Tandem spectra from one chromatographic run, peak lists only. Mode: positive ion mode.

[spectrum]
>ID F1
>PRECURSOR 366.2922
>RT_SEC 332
Product m/z  INTENSITY
-------------------------
86.031       100
104.043      35
87.014       21
95.058       12
81.040       9
87.035       8
121.074      8
105.043      8
109.074      7
133.076      4
107.058      4
135.092      4
149.107      4
93.040       3
137.110      3
123.092      3
189.143      3
159.094      3
147.094      3
67.022       3
161.109      3
91.025       2
185.111      2
69.000       2

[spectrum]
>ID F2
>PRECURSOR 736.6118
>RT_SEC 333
Product m/z  INTENSITY
-------------------------
736.611      100
474.375      38
498.376      15
236.134      14
475.378      11
456.365      6
499.379      5
480.364      4
599.504      2
476.383      2
144.079      2
237.136      2
457.368      2
481.366      1
337.263      1
500.384      1
162.091      1

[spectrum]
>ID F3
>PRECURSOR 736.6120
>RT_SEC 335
Product m/z  INTENSITY
-------------------------
736.612      100
474.376      39
498.376      15
236.134      13
475.379      12
456.364      6
499.380      5
480.365      5
599.504      3
476.382      2
144.079      2
457.368      2
237.137      2
500.383      1
481.369      1
337.264      1
162.091      1
600.508      1

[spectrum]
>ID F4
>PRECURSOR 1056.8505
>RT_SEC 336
Product m/z  INTENSITY
-------------------------
758.594      100
759.597      49
671.525      22
760.602      14
672.526      9
761.607      3
673.534      3
684.554      2

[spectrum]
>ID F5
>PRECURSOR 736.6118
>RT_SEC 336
Product m/z  INTENSITY
-------------------------
736.611      100
474.375      38
498.377      14
236.134      13
475.379      11
456.364      5
480.365      5
499.379      4
476.382      2
599.503      2
337.264      2
457.368      2
144.079      2
154.988      1
481.368      1
237.139      1
263.223      1
441.219      1
162.090      1
500.384      1

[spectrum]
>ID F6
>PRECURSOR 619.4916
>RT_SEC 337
Product m/z  INTENSITY
-------------------------
321.229      100
540.003      36
322.233      20
558.016      12
477.985      12
475.991      8
455.984      8
393.964      7
337.265      6
413.970      6
415.968      5
186.074      4
331.943      3
317.200      3
189.109      3
301.206      3
255.196      3
289.932      2
351.954      2
319.214      2
457.980      2

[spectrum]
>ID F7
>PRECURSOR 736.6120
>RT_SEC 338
Product m/z  INTENSITY
-------------------------
736.611      100
474.375      39
498.376      15
236.134      14
475.378      12
456.363      6
499.380      5
480.364      4
599.502      2
144.078      2
457.369      2
476.380      2
481.369      1
337.264      1
237.137      1
162.091      1
500.383      1
263.223      1

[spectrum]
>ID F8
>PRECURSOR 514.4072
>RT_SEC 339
Product m/z  INTENSITY
-------------------------
236.134      100
514.407      95
496.397      19
237.137      14
497.400      7
144.078      6
353.297      2

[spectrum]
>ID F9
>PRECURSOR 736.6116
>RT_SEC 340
Product m/z  INTENSITY
-------------------------
736.611      100
474.375      39
498.376      15
236.134      14
475.378      12
456.364      6
499.379      5
480.365      4
476.381      2
599.504      2
144.079      2
457.367      2
237.138      2
425.208      2
481.369      1
162.091      1
337.264      1
500.382      1
600.505      1

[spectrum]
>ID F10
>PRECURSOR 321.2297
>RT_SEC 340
Product m/z  INTENSITY
-------------------------
179.123      100
123.055      56
321.232      53
265.166      44
191.160      14
109.038      12
180.126      11
124.059      8
135.057      6
303.223      6
135.092      6
149.109      5
266.169      5
109.074      5
149.074      4
95.056       4
137.072      4
159.094      4
133.076      3
107.059      3
193.141      3
122.048      3
121.075      3
147.094      3
81.040       3
105.042      3
177.108      3
247.153      3

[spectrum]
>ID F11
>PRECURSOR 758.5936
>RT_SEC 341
Product m/z  INTENSITY
-------------------------
671.524      100
758.593      67
672.527      47
684.555      17
673.530      11
685.557      8
415.276      4
393.292      3
184.054      3
686.562      2
674.534      2
391.276      2

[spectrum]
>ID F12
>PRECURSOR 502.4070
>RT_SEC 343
Product m/z  INTENSITY
-------------------------
236.134      100
502.407      93
484.395      19
237.137      14
485.399      7
144.079      6
499.378      4
341.296      2

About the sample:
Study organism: Several mushrooms species
Acquired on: impact HD
Setting: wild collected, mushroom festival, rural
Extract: methanol
Material: mushroom fruiting body tissue
Dataset: Mount Pisgah Mushrooms 2019 Samples
Tags: Mushrooms, Mount Pisgah
